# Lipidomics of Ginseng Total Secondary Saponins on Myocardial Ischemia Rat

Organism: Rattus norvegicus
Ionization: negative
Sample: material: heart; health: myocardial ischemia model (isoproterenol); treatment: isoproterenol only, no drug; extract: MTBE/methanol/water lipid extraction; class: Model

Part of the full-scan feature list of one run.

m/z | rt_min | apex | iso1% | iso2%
402.287 | 12.60 | 6.6e4 | 40 | -
872.563 | 12.60 | 2.7e4 | 47 | -
801.612 | 12.61 | 2.2e4 | 56 | -
854.589 | 12.63 | 4.6e6 | 50 | 12
427.295 | 12.63 | 1.6e5 | 56 | -
427.301 | 12.63 | 4.1e4 | 45 | -
922.578 | 12.63 | 3.8e4 | 52 | 18
804.550 | 12.63 | 1.9e4 | 30 | -
794.570 | 12.63 | 1.4e4 | - | -
863.564 | 12.64 | 8.3e4 | 43 | 13
582.510 | 12.66 | 9.7e4 | 32 | -
415.295 | 12.68 | 1.4e5 | 53 | -
832.575 | 12.68 | 2.0e4 | - | -
830.589 | 12.69 | 4.0e6 | 46 | 11
898.578 | 12.69 | 7.0e4 | 50 | -
415.300 | 12.69 | 3.2e4 | 36 | -
770.569 | 12.69 | 1.6e4 | 61 | -
777.611 | 12.71 | 2.7e4 | 38 | -
775.548 | 12.72 | 6.9e4 | 37 | -
788.543 | 12.74 | 2.0e5 | 43 | -
881.610 | 12.74 | 2.7e4 | - | -
766.537 | 12.76 | 3.7e6 | 43 | 9
716.522 | 12.76 | 9.3e4 | 40 | 9
834.525 | 12.76 | 7.2e4 | 52 | 13
792.575 | 12.76 | 2.5e4 | 55 | -
804.554 | 12.76 | 1.8e4 | 49 | -
856.607 | 12.77 | 1.3e5 | 51 | 13
789.611 | 12.77 | 2.4e4 | 41 | -
742.537 | 12.79 | 2.5e6 | 40 | 8
818.590 | 12.79 | 1.0e5 | 44 | 12
868.606 | 12.79 | 6.3e4 | 54 | -
764.579 | 12.80 | 8.1e4 | 50 | -
810.525 | 12.80 | 8.1e4 | 48 | 15
776.560 | 12.80 | 1.5e4 | 44 | -
790.595 | 12.82 | 2.9e5 | 43 | 11
752.559 | 12.82 | 6.7e4 | 57 | 16
792.553 | 12.84 | 4.7e5 | 49 | 12
882.621 | 12.84 | 4.4e5 | 52 | 14
844.606 | 12.84 | 1.3e5 | 45 | 12
840.611 | 12.84 | 7.2e4 | 49 | 12
816.530 | 12.84 | 3.7e4 | 47 | 24
815.627 | 12.84 | 3.5e4 | 41 | 60
860.541 | 12.84 | 2.6e4 | 49 | -
441.311 | 12.84 | 1.6e4 | - | -
908.638 | 12.84 | 1.6e4 | 49 | -
768.555 | 12.85 | 1.3e5 | 53 | -
780.554 | 12.85 | 1.1e5 | 49 | 10
778.574 | 12.85 | 6.0e4 | 35 | -
802.559 | 12.85 | 2.4e4 | 52 | -
950.610 | 12.85 | 2.2e4 | 42 | -
816.611 | 12.87 | 4.5e4 | 46 | -
826.558 | 12.87 | 2.6e4 | - | -
818.569 | 12.87 | 2.1e4 | 54 | -
806.590 | 12.89 | 1.1e6 | 45 | 10
874.578 | 12.89 | 7.6e4 | 39 | -
403.295 | 12.89 | 4.7e4 | - | -
888.623 | 12.89 | 1.8e4 | 69 | -
756.554 | 12.89 | 1.6e4 | - | -
730.539 | 12.89 | 1.6e4 | 57 | -
962.678 | 12.90 | 7.7e4 | 51 | 17
794.569 | 12.92 | 6.6e5 | 47 | 11
862.556 | 12.92 | 3.8e4 | 53 | -
803.627 | 12.94 | 4.7e5 | 48 | 12
401.813 | 12.94 | 1.5e4 | - | -
832.605 | 12.95 | 3.2e6 | 43 | 11
416.303 | 12.95 | 1.1e5 | 51 | -
416.308 | 12.95 | 2.7e4 | 31 | -
822.577 | 12.95 | 1.6e4 | - | -
900.593 | 12.97 | 1.4e5 | 48 | 15
849.596 | 12.97 | 1.4e4 | 38 | -
988.693 | 12.97 | 1.4e4 | 54 | -
855.657 | 12.98 | 5.4e5 | 53 | 15
858.621 | 12.98 | 1.6e5 | 49 | 10
871.614 | 12.98 | 3.9e4 | 48 | -
923.646 | 12.98 | 3.6e4 | 55 | -
427.829 | 12.98 | 2.0e4 | 54 | -
829.642 | 13.00 | 2.8e5 | 48 | 10
816.574 | 13.00 | 3.9e4 | 34 | -
681.510 | 13.00 | 3.2e4 | - | -
897.629 | 13.00 | 2.6e4 | 41 | -
884.637 | 13.00 | 1.6e4 | 71 | -
610.540 | 13.02 | 5.8e5 | 38 | 7
718.538 | 13.02 | 7.9e4 | 46 | -
707.526 | 13.02 | 6.6e4 | 37 | -
564.536 | 13.02 | 4.7e4 | 39 | -
868.642 | 13.02 | 2.8e4 | 69 | -
663.519 | 13.02 | 2.7e4 | - | -
842.590 | 13.02 | 2.4e4 | 38 | -
706.530 | 13.02 | 1.7e4 | - | -
863.483 | 13.02 | 1.6e4 | - | -
1185.734 | 13.03 | 3.1e5 | 69 | 25
636.556 | 13.03 | 1.2e5 | 46 | -
1185.686 | 13.03 | 4.2e4 | 62 | 24
662.572 | 13.03 | 2.1e4 | - | -
820.585 | 13.03 | 2.0e4 | 52 | -
802.559 | 13.03 | 1.5e4 | - | -
744.552 | 13.05 | 1.4e6 | 42 | 9
812.540 | 13.05 | 8.6e4 | 43 | 12
820.606 | 13.05 | 1.8e4 | 50 | -
880.528 | 13.05 | 1.7e4 | - | -
852.656 | 13.05 | 1.5e4 | - | -
770.569 | 13.06 | 6.3e4 | 47 | 11
805.643 | 13.06 | 3.4e4 | 48 | 13
910.653 | 13.06 | 2.4e4 | 70 | -
976.693 | 13.08 | 1.5e4 | - | -
846.621 | 13.10 | 5.9e4 | 50 | 16
875.684 | 13.10 | 2.9e4 | 50 | -
592.363 | 13.10 | 1.4e4 | 39 | -
817.642 | 13.11 | 1.8e5 | 48 | 13
792.611 | 13.11 | 8.8e4 | 41 | 12
688.587 | 13.11 | 4.2e4 | 43 | 12
780.590 | 13.13 | 8.4e4 | 47 | 15
612.556 | 13.13 | 8.1e4 | 36 | 6
906.633 | 13.13 | 6.2e4 | 60 | 16
885.629 | 13.13 | 2.2e4 | 50 | -
843.658 | 13.16 | 2.3e5 | 49 | 15
911.645 | 13.16 | 3.3e4 | 54 | -
822.600 | 13.16 | 3.3e4 | 48 | -
759.558 | 13.16 | 2.1e4 | 52 | -
708.613 | 13.16 | 1.8e4 | 51 | -
796.585 | 13.16 | 1.7e4 | 60 | -
624.556 | 13.18 | 7.1e4 | 41 | -
733.541 | 13.20 | 2.7e5 | 39 | 10
689.535 | 13.20 | 1.5e5 | 48 | 10
890.638 | 13.20 | 7.3e4 | 53 | 13
732.545 | 13.20 | 6.3e4 | - | -
758.570 | 13.20 | 1.7e4 | - | -
679.506 | 13.20 | 1.6e4 | 29 | -
834.622 | 13.21 | 7.8e4 | 48 | 11
650.572 | 13.21 | 6.6e4 | 45 | -
1016.725 | 13.21 | 6.4e4 | 61 | 25
676.587 | 13.21 | 2.0e4 | - | -
902.609 | 13.21 | 1.4e4 | 55 | -
990.708 | 13.23 | 1.4e5 | 54 | 17
860.637 | 13.23 | 7.5e4 | 58 | 15
657.510 | 13.23 | 4.4e4 | 34 | -
1058.697 | 13.23 | 1.6e4 | - | -
683.526 | 13.25 | 1.9e5 | 41 | 9
682.530 | 13.25 | 4.1e4 | - | -
639.520 | 13.25 | 3.0e4 | 39 | -
844.650 | 13.26 | 1.0e5 | 48 | 17
665.535 | 13.26 | 6.1e4 | 38 | 9
870.666 | 13.26 | 4.6e4 | 52 | -
993.649 | 13.26 | 2.3e4 | 56 | -
912.638 | 13.26 | 1.5e4 | 49 | -
857.672 | 13.28 | 1.9e6 | 49 | 12
925.661 | 13.28 | 1.7e5 | 53 | 14
428.837 | 13.28 | 7.8e4 | 48 | -
847.645 | 13.28 | 1.9e4 | - | -
798.645 | 13.28 | 1.8e4 | 50 | -
428.842 | 13.28 | 1.7e4 | 29 | -
874.664 | 13.28 | 1.6e4 | - | -
831.657 | 13.30 | 1.1e6 | 44 | 10
899.646 | 13.30 | 1.8e5 | 49 | 15
709.542 | 13.30 | 1.5e5 | 46 | 11
415.829 | 13.30 | 4.7e4 | 45 | -
708.546 | 13.30 | 3.7e4 | 23 | -
848.648 | 13.30 | 2.1e4 | 30 | -
886.653 | 13.30 | 2.0e4 | - | -
870.621 | 13.30 | 1.5e4 | 44 | -
883.690 | 13.31 | 2.0e4 | 47 | -
967.634 | 13.31 | 1.9e4 | 47 | -
638.572 | 13.33 | 3.2e5 | 39 | 8
844.606 | 13.33 | 4.1e4 | 57 | 17
746.570 | 13.33 | 3.6e4 | 38 | -
592.567 | 13.33 | 2.3e4 | 52 | -
848.616 | 13.33 | 1.6e4 | 49 | -
951.234 | 13.33 | 1.5e4 | 79 | -
854.671 | 13.35 | 8.3e4 | 56 | 14
644.598 | 13.35 | 3.3e4 | 42 | -
772.585 | 13.35 | 3.0e4 | 41 | -
1188.754 | 13.35 | 3.0e4 | - | -
677.583 | 13.35 | 1.5e4 | 43 | -
690.603 | 13.36 | 6.5e5 | 45 | 9
828.656 | 13.36 | 6.8e4 | 45 | 22
729.614 | 13.36 | 4.5e4 | 43 | 13
680.574 | 13.36 | 3.0e4 | - | -
655.562 | 13.36 | 2.2e4 | 27 | -
758.591 | 13.36 | 1.5e4 | - | -
664.587 | 13.38 | 2.2e5 | 43 | 9
707.593 | 13.38 | 5.5e4 | 46 | 7
681.578 | 13.38 | 3.1e4 | 32 | 16
703.598 | 13.38 | 2.6e4 | 37 | -
1004.725 | 13.40 | 4.4e4 | 62 | 20
846.665 | 13.40 | 2.8e4 | 46 | 15
859.692 | 13.41 | 5.7e4 | 53 | 16
833.675 | 13.41 | 4.5e4 | 48 | 12
858.662 | 13.45 | 2.8e4 | 47 | -
640.588 | 13.45 | 2.3e4 | 31 | -
845.673 | 13.47 | 1.0e6 | 47 | 12
913.661 | 13.47 | 1.5e5 | 50 | 12
871.690 | 13.47 | 6.6e4 | 49 | 15
422.837 | 13.47 | 4.1e4 | 49 | -
710.629 | 13.47 | 2.7e4 | 42 | -
692.619 | 13.47 | 2.5e4 | 49 | -
749.587 | 13.47 | 2.4e4 | 46 | -
929.636 | 13.47 | 1.8e4 | 35 | -
835.645 | 13.47 | 1.4e4 | 44 | 26
981.649 | 13.48 | 3.0e4 | 55 | 18
652.587 | 13.50 | 7.4e4 | 46 | 10
